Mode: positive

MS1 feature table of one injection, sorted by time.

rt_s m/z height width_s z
829 141.960 3.5e1 6 -
829 113.972 1.9e1 4 -
829 245.890 2.0e1 6 -
829 702.550 1.5e1 3 -
829 707.489 6.1e0 4 -
830 158.967 1.2e1 5 -
831 182.970 4.1e1 8 -
831 125.966 8.1e0 5 -
831 128.963 7.1e0 5 -
831 102.092 1.0e1 3 -
831 663.465 5.1e0 5 -
832 125.974 1.0e1 4 -
832 111.972 5.1e0 6 -
832 113.968 2.0e1 9 -
832 284.916 1.8e1 6 -
832 137.969 8.1e0 3 -
833 117.965 1.1e1 8 -
833 185.984 1.0e1 3 -
833 108.970 7.1e0 4 -
833 760.572 6.1e0 4 -
833 145.960 2.8e1 10 -
833 223.999 2.8e1 12 -
833 707.512 1.2e1 6 -
833 114.019 1.2e1 8 -
833 130.969 5.1e0 5 -
833 508.513 5.1e0 2 -
834 570.472 1.0e1 5 -
834 246.891 5.1e0 5 -
835 566.555 6.1e0 5 -
835 110.024 2.3e1 6 -
835 746.559 1.1e1 4 -
835 538.544 5.1e0 5 -
836 182.200 8.1e0 2 -
837 145.957 2.7e1 6 -
837 158.970 1.4e1 4 -
837 124.963 5.1e0 4 -
837 101.508 1.2e1 6 -
837 364.344 7.1e0 4 -
837 377.338 6.1e0 6 -
838 110.021 2.4e1 19 -
838 256.931 1.3e1 4 -
838 103.964 7.1e0 6 -
839 658.495 8.1e0 5 -
839 552.573 7.1e0 4 -
839 582.615 6.1e0 4 -
840 156.995 1.1e1 7 -
841 223.992 2.6e1 5 -
841 154.972 1.8e1 4 -
841 153.960 7.6e0 2 -
841 540.508 6.1e0 5 -
842 102.097 1.2e1 4 -
842 101.075 2.1e1 14 -
842 619.449 9.1e0 5 -
842 101.017 8.1e0 6 -
843 113.019 3.3e1 30 -
843 137.971 1.1e1 7 -
843 702.538 8.1e0 6 -
844 102.129 1.4e1 4 -
844 707.500 9.1e0 6 -
845 447.256 4.5e1 4 -
845 154.964 1.2e1 5 -
845 145.960 2.9e1 16 -
845 524.530 5.1e0 3 -
845 502.466 5.1e0 5 -
846 111.979 4.1e0 6 -
847 539.199 2.9e1 8 -
847 270.105 2.5e1 5 -
847 702.553 1.4e1 5 -
847 182.205 7.1e0 5 -
847 186.991 3.5e1 6 -
847 279.236 2.8e1 6 -
847 311.264 2.6e1 2 -
847 256.924 1.4e1 3 -
847 422.382 1.1e1 4 -
847 552.553 7.1e0 5 -
847 592.615 5.1e0 4 -
848 101.072 2.2e1 7 -
849 284.921 2.7e1 7 -
849 154.975 1.2e1 4 -
849 377.328 9.1e0 3 -
849 156.993 8.1e0 3 -
849 161.980 8.1e0 8 -
849 333.304 5.4e0 6 -
849 562.518 5.1e0 6 -
849 142.996 2.4e1 17 -
849 137.974 1.6e1 5 -
849 290.616 1.1e1 6 -
849 663.454 5.1e0 4 -
849 536.192 5.1e0 4 -
850 505.267 2.3e1 5 -
850 541.188 1.4e1 6 -
850 270.610 6.1e0 3 -
850 115.966 2.0e1 3 -
850 482.461 1.3e1 3 -
850 101.968 6.1e0 4 -
851 311.272 3.2e1 4 -
851 492.464 8.1e0 4 -
852 165.991 1.4e1 7 -
852 548.529 1.1e1 4 -
852 102.131 8.1e0 4 -
